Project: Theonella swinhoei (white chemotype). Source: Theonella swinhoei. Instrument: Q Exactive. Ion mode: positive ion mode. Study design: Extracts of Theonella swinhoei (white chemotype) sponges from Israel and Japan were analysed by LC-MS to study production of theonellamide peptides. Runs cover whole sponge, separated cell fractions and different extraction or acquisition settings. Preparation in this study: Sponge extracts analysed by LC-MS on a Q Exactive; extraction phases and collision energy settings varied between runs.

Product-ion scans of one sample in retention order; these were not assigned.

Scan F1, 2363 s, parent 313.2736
|m/e|relative abundance|
|---:|---:|
|55.055|7|
|57.034|27|
|57.071|100|
|67.055|13|
|69.071|18|
|71.086|83|
|81.070|26|
|83.086|24|
|85.102|55|
|89.060|7|
|92.044|6|
|95.086|39|
|97.102|13|
|103.076|7|
|109.102|19|
|123.117|8|
|313.272|18|

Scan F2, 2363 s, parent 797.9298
|m/e|relative abundance|
|---:|---:|
|175.133|100|
|176.136|10|
|233.175|54|
|234.178|8|
|251.185|6|
|291.216|15|
|299.061|11|
|309.227|7|
|309.279|18|
|313.273|6|
|350.258|7|
|355.069|8|
|367.267|8|
|425.311|7|
|445.315|9|
|447.292|9|
|505.334|11|
|563.377|9|
|621.418|11|
|679.458|12|
|737.501|12|
|795.544|12|

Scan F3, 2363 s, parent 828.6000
|m/e|relative abundance|
|---:|---:|
|171.138|78|
|172.141|8|
|199.169|33|
|200.173|4|
|227.200|100|
|228.204|15|
|238.024|3|
|247.242|3|
|282.279|7|
|299.062|5|
|313.273|15|
|314.277|3|
|328.180|9|
|329.178|7|
|346.191|3|
|355.069|4|
|387.204|4|
|402.217|12|
|403.217|6|
|405.215|7|
|497.277|3|

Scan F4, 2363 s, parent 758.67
|m/e|relative abundance|
|---:|---:|
|157.122|6|
|175.133|18|
|227.200|9|
|233.174|10|
|283.263|7|
|285.009|6|
|299.061|8|
|307.109|16|
|313.273|31|
|328.180|23|
|346.191|10|
|355.069|6|
|363.172|31|
|364.174|9|
|381.351|27|
|382.355|8|
|397.346|6|
|399.362|69|
|400.365|23|
|402.216|7|
|428.389|100|
|429.392|34|

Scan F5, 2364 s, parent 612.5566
|m/e|relative abundance|
|---:|---:|
|57.034|23|
|57.071|39|
|59.050|100|
|69.071|58|
|71.086|36|
|81.071|38|
|83.086|71|
|85.102|21|
|95.086|49|
|97.065|22|
|97.102|75|
|100.076|23|
|109.102|31|
|111.081|20|
|111.117|35|
|114.092|26|
|119.086|19|
|121.101|32|
|135.117|35|
|149.133|28|
|247.242|27|
|282.279|24|

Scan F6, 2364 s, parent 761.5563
|m/e|relative abundance|
|---:|---:|
|157.122|29|
|175.133|67|
|191.982|19|
|227.200|40|
|233.174|27|
|285.008|25|
|299.061|57|
|300.062|17|
|310.168|23|
|313.273|99|
|314.276|29|
|328.180|100|
|329.179|61|
|346.191|41|
|347.189|26|
|355.070|30|
|399.361|34|
|400.365|44|
|402.217|20|
|428.388|39|
|429.392|66|
|430.395|18|

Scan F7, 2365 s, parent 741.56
|m/e|relative abundance|
|---:|---:|
|171.138|79|
|172.141|10|
|199.169|6|
|227.200|100|
|228.204|16|

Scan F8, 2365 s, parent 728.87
|m/e|relative abundance|
|---:|---:|
|157.122|9|
|175.133|22|
|177.112|3|
|227.200|5|
|233.174|11|
|283.263|100|
|284.266|22|
|285.009|10|
|299.061|16|
|300.062|5|
|301.059|3|
|307.263|7|
|313.273|10|
|323.149|3|
|355.069|12|
|356.071|5|
|359.028|4|
|363.172|5|
|396.307|4|
|516.286|10|
|517.285|7|

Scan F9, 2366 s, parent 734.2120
|m/e|relative abundance|
|---:|---:|
|157.122|35|
|159.138|11|
|169.026|10|
|175.133|90|
|176.136|10|
|177.112|10|
|227.200|11|
|233.175|39|
|285.009|34|
|286.011|8|
|291.216|9|
|299.062|100|
|300.061|27|
|301.060|13|
|307.263|29|
|313.273|34|
|329.177|8|
|355.070|42|
|356.071|13|
|359.028|13|
|455.399|64|
|621.418|9|

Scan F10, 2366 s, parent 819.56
|m/e|relative abundance|
|---:|---:|
|169.026|24|
|175.133|100|
|231.142|40|
|233.175|54|
|256.263|21|
|282.279|15|
|285.009|14|
|291.216|14|
|299.061|32|
|313.273|34|
|350.258|90|
|350.759|24|
|355.069|21|
|387.242|17|
|447.293|12|
|505.334|14|
|549.488|12|
|563.376|15|
|621.418|14|
|679.461|16|
|737.501|17|
|795.545|14|

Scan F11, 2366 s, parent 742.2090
|m/e|relative abundance|
|---:|---:|
|171.138|82|
|172.141|13|
|199.169|7|
|227.200|100|
|228.204|20|

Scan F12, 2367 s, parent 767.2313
|m/e|relative abundance|
|---:|---:|
|171.138|81|
|172.141|10|
|175.133|17|
|199.169|17|
|227.201|100|
|228.204|15|
|233.174|7|
|285.009|4|
|299.061|9|
|309.279|4|
|313.275|5|
|355.071|6|
|572.522|3|
|616.551|4|
|748.630|8|
|749.636|5|
